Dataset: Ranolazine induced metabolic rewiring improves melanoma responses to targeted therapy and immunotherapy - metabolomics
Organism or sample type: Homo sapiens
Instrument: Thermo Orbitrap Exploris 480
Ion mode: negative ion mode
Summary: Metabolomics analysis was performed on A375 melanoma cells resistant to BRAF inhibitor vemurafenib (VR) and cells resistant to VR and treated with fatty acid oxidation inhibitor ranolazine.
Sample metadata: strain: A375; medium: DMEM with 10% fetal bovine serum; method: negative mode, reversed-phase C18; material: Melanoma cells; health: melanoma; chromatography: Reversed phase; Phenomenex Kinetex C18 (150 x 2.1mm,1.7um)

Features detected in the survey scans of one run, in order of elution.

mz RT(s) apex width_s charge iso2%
159.030 152 4.9e4 3 - -
112.986 152 6.6e5 5 - -
819.518 152 1.9e5 2 - -
247.119 152 1.7e5 2 - -
585.529 152 1.6e5 5 - -
389.331 152 1.3e5 2 - -
744.491 152 1.1e5 3 - -
847.552 152 1.1e5 1 - -
759.518 152 8.6e4 3 - -
786.673 152 6.6e4 4 - -
160.937 152 6.5e4 17 - -
613.383 152 6.4e4 3 - -
273.134 152 6.2e4 12 - -
487.269 152 6.2e4 2 - -
472.258 152 6.2e4 3 - -
718.530 152 5.8e4 4 - -
241.072 152 5.2e4 3 - -
372.294 152 5.2e4 5 - -
724.526 152 5.0e4 3 - -
129.019 152 1.3e5 9 - -
118.918 152 6.3e4 8 - -
215.056 152 5.5e4 2 - -
632.516 153 8.2e4 2 - -
813.548 153 7.1e4 8 - -
423.275 153 2.8e5 1 - -
762.528 153 6.8e4 3 - -
165.041 153 5.8e4 3 - -
239.060 153 2.2e5 2 - -
275.054 153 1.7e5 9 - -
743.487 153 1.6e5 6 - -
223.028 153 7.0e4 2 - -
101.062 153 5.3e4 1 - -
526.203 153 5.2e4 5 - -
401.164 153 3.7e5 1 - -
441.263 153 3.0e5 21 - -
215.092 153 1.4e5 27 - -
168.034 153 1.0e5 2 - -
399.252 153 9.1e4 15 - -
669.298 153 8.0e4 14 - -
90.315 153 7.9e4 2 - -
698.513 153 7.8e4 6 - -
611.329 153 7.6e4 8 - -
279.127 153 6.1e4 6 - -
201.113 153 5.9e4 9 - -
194.049 154 2.3e5 7 - -
627.539 154 1.8e5 2 - -
285.244 154 1.4e5 2 - -
383.317 154 1.4e5 2 - -
118.970 154 7.4e4 13 - -
387.275 154 6.9e4 3 - -
273.098 154 6.3e4 11 - -
344.244 154 5.6e4 2 - -
242.176 154 5.4e4 3 - -
515.432 154 2.0e5 1 - -
439.262 154 1.2e5 1 1 -
463.307 154 1.2e5 2 - -
585.511 154 6.6e4 2 - -
145.052 154 5.0e5 1 - -
65.015 154 4.2e5 1 - -
173.082 154 9.3e4 12 - -
171.067 154 8.8e4 5 - -
442.266 154 7.2e4 2 - -
69.009 154 6.8e4 3 - -
217.072 154 5.1e4 2 - -
339.290 154 3.2e5 2 - -
870.558 154 2.2e5 6 - -
613.560 154 1.5e5 8 - -
823.550 154 1.2e5 4 - -
201.077 154 8.6e4 6 - -
681.480 154 6.9e4 11 - -
233.103 154 6.8e4 2 - -
341.270 154 6.6e4 2 - -
815.564 154 5.5e4 3 - -
419.152 154 5.2e4 11 - -
101.061 154 5.1e4 4 - -
847.534 155 3.5e5 6 - -
843.539 155 8.7e4 4 - -
199.134 155 6.8e4 3 - -
100.004 155 5.7e4 6 - -
487.419 155 5.2e4 11 - -
116.035 155 5.2e4 10 - -
187.098 155 1.3e5 4 - -
443.302 155 1.1e5 2 - -
100.934 155 5.9e4 5 - -
561.438 155 5.8e4 2 - -
115.077 155 4.9e4 3 - -
389.292 156 5.7e5 3 - -
869.555 156 4.2e5 6 - -
277.217 156 2.5e5 2 1 -
848.537 156 2.2e5 6 1 -
97.328 156 1.8e5 4 - -
413.291 156 1.7e5 2 - -
654.462 156 1.0e5 4 - -
361.278 156 9.6e4 6 - -
80.917 156 9.2e4 32 - -
821.517 156 9.1e4 5 1 -
871.561 156 8.0e4 6 - -
672.498 156 6.5e4 6 - -
185.118 156 6.5e4 4 - -
607.513 156 6.1e4 1 - -
